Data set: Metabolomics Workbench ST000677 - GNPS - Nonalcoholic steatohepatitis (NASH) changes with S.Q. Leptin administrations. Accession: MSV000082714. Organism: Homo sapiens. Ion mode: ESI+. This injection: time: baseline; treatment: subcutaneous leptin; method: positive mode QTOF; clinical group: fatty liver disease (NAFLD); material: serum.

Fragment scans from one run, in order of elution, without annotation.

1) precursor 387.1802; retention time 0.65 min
masses = [102.129, 105.071, 121.065, 175.015, 231.080, 267.122, 275.068, 286.148, 331.129, 387.185]
heights = [5, 53, 10, 15, 3, 5, 4, 3, 37, 100]

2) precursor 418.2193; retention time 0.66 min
masses = [119.086, 120.089, 121.092, 133.067, 135.078, 136.082, 284.155, 383.230, 383.264, 418.219]
heights = [36, 31, 9, 3, 3, 3, 2, 2, 2, 100]

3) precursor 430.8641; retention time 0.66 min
masses = [119.085, 133.065, 279.125, 297.135, 367.297, 395.296, 413.295, 414.197, 414.214, 415.209]
heights = [17, 100, 26, 72, 7, 20, 20, 14, 23, 24]

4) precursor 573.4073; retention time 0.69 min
masses = [89.061, 133.087, 159.137, 453.162, 513.178, 564.897, 573.410]
heights = [2, 3, 3, 11, 60, 9, 100]

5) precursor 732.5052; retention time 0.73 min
masses = [318.301, 415.212, 453.167, 454.173]
heights = [100, 7, 37, 64]

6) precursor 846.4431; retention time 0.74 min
masses = [119.086, 281.139, 415.211, 432.238, 846.442]
heights = [11, 10, 100, 49, 20]

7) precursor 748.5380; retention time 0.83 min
masses = [133.086, 159.139, 189.145, 191.131, 334.141, 415.212, 437.191, 740.019, 746.157]
heights = [5, 5, 5, 4, 4, 5, 100, 11, 6]

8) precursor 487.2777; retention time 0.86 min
masses = [59.063, 88.113, 119.086, 452.339, 452.374, 469.344, 470.350, 470.384, 485.746, 487.279]
heights = [22, 3, 2, 1, 1, 2, 1, 1, 1, 100]

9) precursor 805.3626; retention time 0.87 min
masses = [391.180, 437.195, 805.369]
heights = [12, 100, 46]

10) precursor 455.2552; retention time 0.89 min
masses = [59.062, 384.306, 402.318, 420.323, 438.334, 455.251]
heights = [26, 1, 1, 2, 3, 100]

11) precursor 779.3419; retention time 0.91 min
masses = [365.135, 437.192, 779.343]
heights = [71, 100, 41]

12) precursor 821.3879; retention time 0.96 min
masses = [159.138, 407.183, 423.156, 437.192, 453.167, 479.243, 804.579, 821.387]
heights = [5, 96, 4, 100, 8, 8, 13, 69]

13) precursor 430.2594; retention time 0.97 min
masses = [88.113, 133.064, 251.129, 263.127, 279.121, 385.198, 395.184, 413.196, 413.228, 430.258]
heights = [42, 49, 47, 6, 8, 6, 6, 27, 5, 100]

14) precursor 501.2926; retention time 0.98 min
masses = [59.063, 119.082, 419.184, 419.221, 448.356, 465.370, 466.368, 483.385, 484.380, 501.294]
heights = [10, 3, 6, 4, 4, 3, 3, 4, 3, 100]

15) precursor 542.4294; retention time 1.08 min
masses = [104.106, 124.998, 159.138, 173.154, 184.073, 230.248, 524.315, 525.172, 525.396, 542.422]
heights = [23, 4, 5, 5, 100, 7, 47, 8, 25, 96]

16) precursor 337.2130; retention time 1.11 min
masses = [59.063, 133.065, 159.115, 187.113, 216.947, 279.090]
heights = [100, 19, 5, 10, 7, 5]

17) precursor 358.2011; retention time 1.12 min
masses = [59.063, 91.056, 149.023, 173.137, 256.964, 309.203, 309.238, 313.144, 341.092, 358.201]
heights = [5, 5, 5, 6, 21, 7, 11, 13, 100, 54]

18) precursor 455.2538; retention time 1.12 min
masses = [59.062, 159.145, 337.215, 414.287, 419.363, 446.829, 455.253]
heights = [40, 2, 3, 2, 4, 3, 100]

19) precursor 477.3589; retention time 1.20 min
masses = [59.052, 159.142, 395.298, 417.331, 419.185, 447.206, 459.384, 460.286, 468.842, 477.353]
heights = [2, 2, 2, 2, 2, 2, 5, 2, 14, 100]

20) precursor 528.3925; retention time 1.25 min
masses = [351.250, 387.285, 405.372, 439.362, 457.372, 475.378, 493.385, 511.400, 519.879, 528.398]
heights = [8, 16, 11, 8, 16, 30, 72, 100, 19, 95]

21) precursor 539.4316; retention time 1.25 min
masses = [261.106, 371.302, 391.348, 407.323, 467.390, 468.391, 503.406, 504.414, 521.418, 539.431]
heights = [7, 7, 9, 13, 19, 16, 57, 48, 100, 86]

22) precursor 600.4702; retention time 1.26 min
masses = [159.135, 173.154, 217.184, 337.288, 479.191, 483.252, 542.324, 547.425, 583.450, 600.465]
heights = [2, 4, 2, 2, 3, 6, 13, 2, 11, 100]

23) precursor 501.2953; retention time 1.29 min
masses = [59.063, 331.259, 442.265, 447.361, 465.358, 465.391, 471.252, 483.378, 501.294]
heights = [19, 1, 1, 1, 2, 1, 1, 2, 100]

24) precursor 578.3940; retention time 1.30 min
masses = [184.073, 502.329, 520.340, 578.394]
heights = [15, 6, 100, 16]

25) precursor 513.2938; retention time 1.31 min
masses = [59.062, 281.254, 432.392, 442.374, 453.183, 454.234, 460.390, 478.399, 495.325, 496.408]
heights = [72, 77, 41, 43, 47, 100, 47, 84, 35, 99]

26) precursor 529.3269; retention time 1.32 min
masses = [59.062, 388.281, 458.367, 470.210, 476.377, 494.393, 512.404, 516.311, 520.339, 529.328]
heights = [5, 4, 3, 4, 5, 8, 10, 2, 3, 100]

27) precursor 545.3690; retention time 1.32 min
masses = [104.108, 105.111, 124.999, 184.073, 185.077, 527.333, 543.607]
heights = [20, 5, 5, 100, 25, 54, 6]

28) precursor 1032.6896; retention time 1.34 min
masses = [483.249, 520.337, 542.323, 566.323, 1032.683]
heights = [5, 12, 100, 20, 83]

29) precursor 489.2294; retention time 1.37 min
masses = [59.062, 119.084, 120.088, 135.078, 416.214, 418.373, 431.171, 471.344, 472.276, 489.228]
heights = [22, 4, 2, 2, 8, 2, 3, 3, 14, 100]

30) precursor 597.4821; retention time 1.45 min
masses = [59.063, 184.074, 319.120, 496.338, 496.375, 524.111, 537.366, 561.379, 580.174, 597.485]
heights = [11, 2, 3, 5, 2, 4, 2, 2, 7, 100]

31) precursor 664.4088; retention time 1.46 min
masses = [104.109, 518.328, 550.307, 567.465, 584.468, 584.491, 604.336, 606.461, 647.363, 664.416]
heights = [10, 14, 100, 15, 20, 16, 11, 11, 11, 58]

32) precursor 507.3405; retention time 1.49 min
masses = [105.070, 250.112, 366.274, 425.157, 447.169, 447.374, 459.255, 490.231, 496.341, 507.341]
heights = [1, 1, 2, 1, 3, 2, 2, 17, 3, 100]

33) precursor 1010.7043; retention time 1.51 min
masses = [518.321, 542.322, 1010.712]
heights = [33, 67, 100]

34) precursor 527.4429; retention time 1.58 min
masses = [59.063, 184.075, 312.135, 319.202, 492.434, 510.300, 510.336, 510.395, 519.318, 527.442]
heights = [21, 4, 4, 4, 4, 5, 5, 5, 4, 100]

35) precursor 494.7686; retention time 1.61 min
masses = [375.177, 394.306, 440.349, 441.336, 441.371, 459.342, 459.388, 476.375, 476.393, 477.417]
heights = [55, 32, 34, 34, 34, 91, 95, 39, 100, 35]

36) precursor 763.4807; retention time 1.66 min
masses = [104.106, 478.329, 479.331, 486.288, 515.320, 515.815, 518.325, 534.292, 761.048, 763.485]
heights = [3, 2, 1, 1, 2, 3, 1, 1, 2, 100]

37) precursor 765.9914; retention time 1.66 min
masses = [459.248, 518.322, 519.322, 765.988]
heights = [20, 100, 4, 28]

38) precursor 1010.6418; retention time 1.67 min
masses = [104.109, 459.245, 496.341, 510.354, 518.321, 762.981, 811.493, 991.678, 1007.927, 1010.652]
heights = [1, 1, 2, 1, 12, 2, 1, 1, 1, 100]

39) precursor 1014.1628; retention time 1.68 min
masses = [459.249, 460.251, 518.323, 519.326, 1014.156]
heights = [26, 4, 100, 32, 80]

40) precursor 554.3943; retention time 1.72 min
masses = [184.073, 478.330, 496.341, 554.395]
heights = [12, 8, 100, 14]

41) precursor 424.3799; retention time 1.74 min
masses = [89.060, 133.085, 177.111, 239.149, 407.261, 407.338]
heights = [14, 22, 6, 100, 4, 51]

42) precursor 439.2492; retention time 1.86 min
masses = [135.080, 207.103, 305.175, 319.196, 379.218, 439.250]
heights = [5, 5, 4, 100, 18, 50]

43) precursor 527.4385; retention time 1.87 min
masses = [59.063, 104.105, 327.199, 328.207, 468.291, 468.309, 491.424, 492.353, 510.416, 527.443]
heights = [12, 4, 3, 7, 9, 5, 2, 2, 4, 100]

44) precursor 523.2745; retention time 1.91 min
masses = [104.107, 105.110, 124.999, 184.073, 185.076, 340.293, 505.350, 505.419, 521.694, 523.268]
heights = [22, 5, 5, 100, 28, 6, 59, 7, 5, 14]

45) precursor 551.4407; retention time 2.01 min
masses = [59.062, 119.082, 492.224, 492.246, 495.341, 532.342, 533.391, 533.438, 534.295, 551.445]
heights = [13, 4, 5, 4, 5, 6, 4, 8, 24, 100]

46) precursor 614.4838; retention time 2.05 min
masses = [133.085, 177.110, 415.254, 451.221, 473.266, 532.337, 561.487, 579.493, 597.460, 614.484]
heights = [5, 2, 14, 5, 7, 19, 2, 5, 9, 100]

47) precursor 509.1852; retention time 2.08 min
masses = [104.106, 223.051, 279.107, 379.096, 380.106, 436.163, 449.216, 453.126, 492.229, 509.185]
heights = [5, 9, 6, 7, 9, 9, 12, 35, 13, 100]

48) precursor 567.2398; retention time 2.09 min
masses = [59.063, 489.314, 507.277, 507.337, 507.359, 509.381, 526.237, 532.449, 549.452, 567.242]
heights = [13, 3, 2, 2, 2, 3, 3, 4, 4, 100]

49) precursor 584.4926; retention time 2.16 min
masses = [251.200, 279.231, 287.226, 297.240, 405.376, 513.434, 531.449, 549.456, 567.461, 584.484]
heights = [23, 12, 8, 8, 9, 12, 25, 80, 88, 100]

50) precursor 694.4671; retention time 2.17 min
masses = [184.071, 574.419, 574.443, 579.536, 592.425, 634.413, 634.451, 636.413, 636.441, 694.465]
heights = [12, 4, 2, 16, 1, 1, 8, 1, 2, 100]

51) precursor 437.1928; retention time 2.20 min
masses = [295.195, 336.225, 355.214, 377.126, 377.200, 401.338, 419.344, 437.191]
heights = [27, 3, 5, 9, 54, 2, 3, 100]

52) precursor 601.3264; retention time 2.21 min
masses = [59.062, 71.062, 326.871, 345.210, 377.200, 541.321, 541.385, 565.396, 583.372, 601.328]
heights = [1, 13, 2, 8, 1, 3, 1, 2, 3, 100]

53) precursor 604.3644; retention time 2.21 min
masses = [74.098, 119.090, 146.985, 441.326, 487.278, 531.266, 546.354, 546.401, 569.429, 604.361]
heights = [9, 1, 2, 4, 4, 4, 15, 2, 2, 100]

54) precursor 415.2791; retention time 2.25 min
masses = [119.085, 295.195, 313.209, 355.221, 355.251, 415.282]
heights = [5, 100, 4, 17, 7, 34]

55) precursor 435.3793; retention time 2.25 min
masses = [59.062, 80.948, 157.082, 229.000, 377.193, 377.261, 399.317, 399.337, 417.346, 435.376]
heights = [21, 6, 4, 5, 7, 6, 3, 3, 10, 100]

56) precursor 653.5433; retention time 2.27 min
masses = [59.062, 295.195, 296.196, 551.443, 552.434, 552.461, 593.388, 593.419, 651.482, 653.548]
heights = [9, 3, 2, 1, 6, 2, 1, 3, 2, 100]

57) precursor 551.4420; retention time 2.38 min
masses = [119.084, 184.075, 237.170, 238.162, 309.140, 491.196, 533.454, 533.474, 534.288, 534.310]
heights = [22, 24, 29, 13, 21, 20, 35, 15, 100, 21]

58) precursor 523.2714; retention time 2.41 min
masses = [59.062, 184.072, 363.294, 403.215, 463.222, 469.402, 487.420, 505.345, 505.424, 523.274]
heights = [12, 10, 4, 33, 11, 10, 7, 6, 26, 100]

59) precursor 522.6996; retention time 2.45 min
masses = [104.106, 184.072, 403.229, 459.224, 468.388, 469.398, 504.341, 504.415, 504.437, 505.421]
heights = [15, 100, 12, 9, 7, 7, 38, 24, 12, 10]

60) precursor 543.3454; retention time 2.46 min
masses = [104.107, 316.948, 341.305, 459.226, 490.435, 506.291, 506.362, 513.810, 526.458, 543.348]
heights = [6, 2, 3, 3, 2, 2, 12, 5, 2, 100]

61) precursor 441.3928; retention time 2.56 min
masses = [321.211, 381.234, 405.373, 423.385]
heights = [100, 24, 12, 4]

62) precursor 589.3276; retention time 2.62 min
masses = [59.063, 531.275, 589.329]
heights = [14, 1, 100]

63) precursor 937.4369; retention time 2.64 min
masses = [301.141, 659.288, 937.442]
heights = [37, 92, 100]

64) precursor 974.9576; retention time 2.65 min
masses = [581.245, 637.305, 638.310, 639.306, 654.333, 659.287, 974.963]
heights = [12, 100, 11, 5, 24, 72, 99]

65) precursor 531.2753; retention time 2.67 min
masses = [119.085, 133.064, 235.147, 243.101, 263.126, 307.118, 397.200, 411.178, 531.275]
heights = [49, 10, 3, 2, 9, 5, 12, 9, 100]

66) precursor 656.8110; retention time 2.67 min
masses = [526.182, 527.187, 581.239, 582.249, 583.249, 637.306, 639.313, 640.314, 654.335, 656.810]
heights = [5, 8, 15, 8, 38, 53, 100, 12, 9, 16]

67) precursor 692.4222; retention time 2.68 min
masses = [119.084, 541.306, 545.237, 545.265, 563.251, 632.444, 659.299, 660.307, 675.390, 692.425]
heights = [7, 4, 5, 5, 10, 5, 8, 5, 100, 57]

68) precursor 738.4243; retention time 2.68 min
masses = [101.109, 102.091, 102.128, 525.171, 581.241, 637.303, 659.289, 736.073, 738.420]
heights = [2, 2, 18, 1, 7, 22, 1, 1, 100]

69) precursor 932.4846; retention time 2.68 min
masses = [581.242, 637.307, 654.333, 932.481]
heights = [8, 100, 58, 24]

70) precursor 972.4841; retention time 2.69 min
masses = [581.244, 637.306, 638.309, 654.333, 972.481]
heights = [13, 100, 8, 40, 36]

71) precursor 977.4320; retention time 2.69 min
masses = [659.288, 660.293, 977.440]
heights = [94, 7, 100]

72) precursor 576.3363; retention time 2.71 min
masses = [119.085, 133.064, 263.130, 307.119, 397.200, 411.183, 531.273, 558.463, 576.335]
heights = [24, 5, 9, 4, 13, 5, 100, 18, 81]

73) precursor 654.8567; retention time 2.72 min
masses = [337.024, 393.085, 525.180, 581.243, 582.248, 637.305, 638.310]
heights = [5, 5, 16, 53, 14, 100, 53]

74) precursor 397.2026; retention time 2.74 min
masses = [107.091, 119.085, 133.069, 135.077, 171.111, 199.116, 263.129, 315.222, 337.292, 397.201]
heights = [3, 43, 6, 5, 4, 7, 23, 5, 33, 100]

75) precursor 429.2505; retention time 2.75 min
masses = [295.195, 309.210, 369.230, 429.250]
heights = [74, 35, 20, 100]

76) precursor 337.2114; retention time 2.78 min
masses = [59.062, 279.095, 337.212]
heights = [100, 4, 50]

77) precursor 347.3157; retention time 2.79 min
masses = [89.059, 98.984, 151.093, 174.123, 227.051, 298.236, 298.277, 312.304, 330.004, 330.268]
heights = [36, 42, 100, 43, 42, 28, 40, 37, 27, 42]

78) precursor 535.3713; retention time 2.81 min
masses = [59.062, 119.084, 237.194, 255.155, 319.196, 475.223, 517.421, 517.448, 518.415, 518.433]
heights = [32, 38, 29, 24, 100, 39, 34, 43, 42, 48]

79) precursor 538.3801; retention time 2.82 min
masses = [104.108, 184.073, 223.169, 467.387, 478.260, 485.401, 503.412, 520.376, 521.422, 538.387]
heights = [2, 13, 2, 3, 1, 3, 12, 5, 20, 100]

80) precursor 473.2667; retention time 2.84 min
masses = [59.062, 301.140, 306.173, 306.193, 324.324, 413.248, 455.360, 456.270, 456.327, 473.263]
heights = [23, 3, 1, 4, 1, 1, 1, 2, 1, 100]

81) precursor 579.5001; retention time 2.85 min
masses = [301.141, 561.486, 579.493]
heights = [100, 14, 50]

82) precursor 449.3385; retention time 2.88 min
masses = [59.063, 389.338, 395.331, 403.357, 405.383, 413.343, 431.347, 431.363]
heights = [100, 5, 10, 18, 10, 10, 27, 10]

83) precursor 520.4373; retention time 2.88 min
masses = [184.071, 239.160, 240.166, 251.199, 279.233, 304.232, 467.386, 467.409, 485.402, 503.413]
heights = [10, 33, 24, 9, 14, 8, 18, 7, 17, 100]

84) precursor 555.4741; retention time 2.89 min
masses = [59.062, 223.059, 267.997, 355.067, 356.072, 371.104, 372.094, 372.113, 421.188, 555.472]
heights = [11, 2, 2, 2, 2, 3, 4, 1, 2, 100]

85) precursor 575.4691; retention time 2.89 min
masses = [149.022, 205.086, 279.158, 280.161, 403.358, 433.152, 447.350, 539.447, 557.461, 575.463]
heights = [7, 4, 10, 11, 4, 4, 5, 5, 30, 100]

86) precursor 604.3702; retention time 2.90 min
masses = [74.095, 323.279, 324.278, 325.272, 326.274, 531.288, 544.371, 587.390, 587.458, 604.369]
heights = [8, 92, 81, 14, 9, 8, 9, 8, 7, 100]

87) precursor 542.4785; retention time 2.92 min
masses = [217.179, 263.242, 281.244, 461.438, 471.414, 479.444, 489.424, 507.436, 525.444, 542.474]
heights = [14, 14, 19, 34, 43, 20, 56, 58, 72, 100]

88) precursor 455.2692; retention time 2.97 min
masses = [321.210, 395.249, 455.270]
heights = [100, 21, 73]

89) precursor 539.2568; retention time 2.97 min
masses = [131.088, 159.081, 175.017, 184.074, 231.079, 483.196, 504.413, 521.395, 522.421, 539.254]
heights = [3, 17, 6, 5, 5, 10, 6, 3, 12, 100]

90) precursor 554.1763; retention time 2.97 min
masses = [207.031, 223.064, 266.998, 281.052, 297.085, 355.070, 371.101, 420.184, 537.151, 554.174]
heights = [6, 24, 15, 15, 5, 55, 100, 5, 9, 28]

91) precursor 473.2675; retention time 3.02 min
masses = [59.064, 88.112, 413.274, 413.301, 420.403, 473.265]
heights = [17, 2, 2, 2, 2, 100]

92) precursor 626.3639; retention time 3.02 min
masses = [88.114, 167.069, 346.267, 433.367, 591.473, 608.521, 609.404, 609.448, 609.497, 626.360]
heights = [10, 19, 7, 100, 14, 8, 70, 8, 13, 71]

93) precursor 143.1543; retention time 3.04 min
masses = [59.063, 84.079, 101.106, 102.091, 125.105, 143.153]
heights = [13, 8, 16, 12, 2, 100]

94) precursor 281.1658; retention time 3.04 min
masses = [122.031, 149.023, 150.026, 151.028, 205.087, 206.090, 207.093, 281.165]
heights = [4, 53, 81, 100, 5, 11, 16, 20]

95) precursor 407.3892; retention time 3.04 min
masses = [83.084, 97.099, 111.118, 129.102, 133.103, 135.118, 163.151, 165.015, 389.374, 407.392]
heights = [11, 17, 9, 10, 13, 8, 8, 19, 21, 100]

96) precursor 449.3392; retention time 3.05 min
masses = [59.062, 173.126, 229.105, 265.103, 413.339, 431.343, 431.372]
heights = [100, 4, 5, 5, 15, 9, 11]

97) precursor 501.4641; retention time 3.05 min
masses = [59.062, 223.098, 369.357, 381.188, 466.383, 499.801, 501.467]
heights = [23, 2, 1, 1, 3, 3, 100]

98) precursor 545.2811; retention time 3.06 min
masses = [165.030, 183.042, 229.001, 379.108, 435.172, 545.278]
heights = [4, 13, 31, 10, 100, 52]

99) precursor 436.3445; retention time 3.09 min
masses = [149.021, 261.041, 307.263, 377.115, 383.334, 391.285, 395.096, 401.345, 419.327, 419.355]
heights = [53, 18, 21, 23, 35, 62, 22, 89, 29, 100]

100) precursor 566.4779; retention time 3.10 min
masses = [184.076, 237.174, 495.426, 510.362, 513.429, 531.447, 548.464, 549.323, 549.454, 566.470]
heights = [10, 5, 21, 17, 30, 100, 10, 6, 57, 64]

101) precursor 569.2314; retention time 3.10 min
masses = [279.233, 291.229, 509.318, 516.467, 534.455, 534.475, 551.479, 552.326, 552.461, 569.232]
heights = [5, 2, 3, 4, 9, 3, 3, 2, 5, 100]

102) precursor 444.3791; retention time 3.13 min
masses = [59.062, 310.217, 311.297, 323.225, 324.233, 381.372, 384.262, 408.395, 409.367, 427.373]
heights = [60, 100, 84, 28, 77, 35, 39, 31, 33, 48]

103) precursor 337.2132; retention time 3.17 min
masses = [59.062, 279.093, 337.212]
heights = [100, 13, 64]

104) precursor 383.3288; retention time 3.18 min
masses = [301.139, 323.225, 341.238, 383.328]
heights = [19, 100, 5, 46]

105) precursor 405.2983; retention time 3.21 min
masses = [151.146, 307.260, 323.225, 327.279, 341.241, 364.254, 405.297]
heights = [1, 2, 33, 3, 2, 4, 100]

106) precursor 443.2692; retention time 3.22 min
masses = [309.210, 323.226, 383.247, 443.268]
heights = [54, 100, 35, 63]

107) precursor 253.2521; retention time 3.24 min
masses = [67.053, 81.072, 95.091, 155.137, 217.152, 235.163, 235.170, 236.169, 236.187, 253.253]
heights = [28, 81, 22, 37, 22, 23, 35, 75, 81, 100]

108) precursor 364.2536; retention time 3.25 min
masses = [253.248, 255.259, 273.273, 323.227, 327.289, 328.295, 329.295, 347.306, 364.254]
heights = [6, 14, 6, 49, 12, 7, 100, 71, 7]

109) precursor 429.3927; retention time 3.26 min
masses = [263.241, 281.248, 323.216, 328.224, 369.265, 394.368, 411.382, 411.397, 412.375, 429.390]
heights = [31, 63, 25, 49, 27, 48, 47, 33, 28, 100]

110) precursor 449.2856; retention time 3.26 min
masses = [59.062, 104.992, 307.255, 315.225, 367.280, 389.262, 407.264, 449.282]
heights = [45, 9, 6, 9, 100, 32, 4, 30]

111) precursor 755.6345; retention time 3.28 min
masses = [59.064, 329.236, 329.255, 411.246, 413.256, 619.481, 669.442, 695.442, 695.524, 755.637]
heights = [9, 13, 6, 47, 6, 9, 5, 5, 23, 100]

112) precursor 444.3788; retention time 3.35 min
masses = [59.062, 311.294, 323.219, 324.231, 325.313, 381.368, 384.251, 386.323, 427.372, 444.381]
heights = [31, 3, 2, 8, 3, 2, 2, 2, 5, 100]

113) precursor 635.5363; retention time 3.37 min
masses = [59.062, 337.210, 353.202, 355.215, 357.194, 575.327, 599.466, 617.378, 617.442, 635.535]
heights = [10, 1, 1, 11, 1, 1, 1, 1, 1, 100]

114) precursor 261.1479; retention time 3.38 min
masses = [98.974, 99.981, 139.999, 141.006, 158.997, 159.997, 160.037, 200.060, 201.065, 216.157]
heights = [100, 53, 31, 27, 53, 30, 24, 23, 25, 16]

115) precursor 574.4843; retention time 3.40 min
masses = [149.022, 205.086, 277.215, 279.159, 279.231, 515.312, 539.445, 557.451]
heights = [32, 33, 14, 100, 8, 30, 9, 39]

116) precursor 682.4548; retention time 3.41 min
masses = [59.062, 353.183, 531.274, 581.275, 581.296, 637.345, 665.314, 665.349, 682.450]
heights = [7, 2, 4, 6, 2, 39, 3, 4, 100]

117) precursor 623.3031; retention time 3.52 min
masses = [59.062, 341.262, 545.291, 563.249, 563.307, 563.321, 563.375, 605.446, 606.367, 623.302]
heights = [7, 1, 1, 1, 1, 1, 1, 2, 1, 100]

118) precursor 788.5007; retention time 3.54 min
masses = [59.062, 184.071, 397.299, 398.282, 398.303, 398.330, 710.427, 727.066, 728.401, 788.497]
heights = [2, 5, 5, 3, 3, 1, 1, 1, 1, 100]
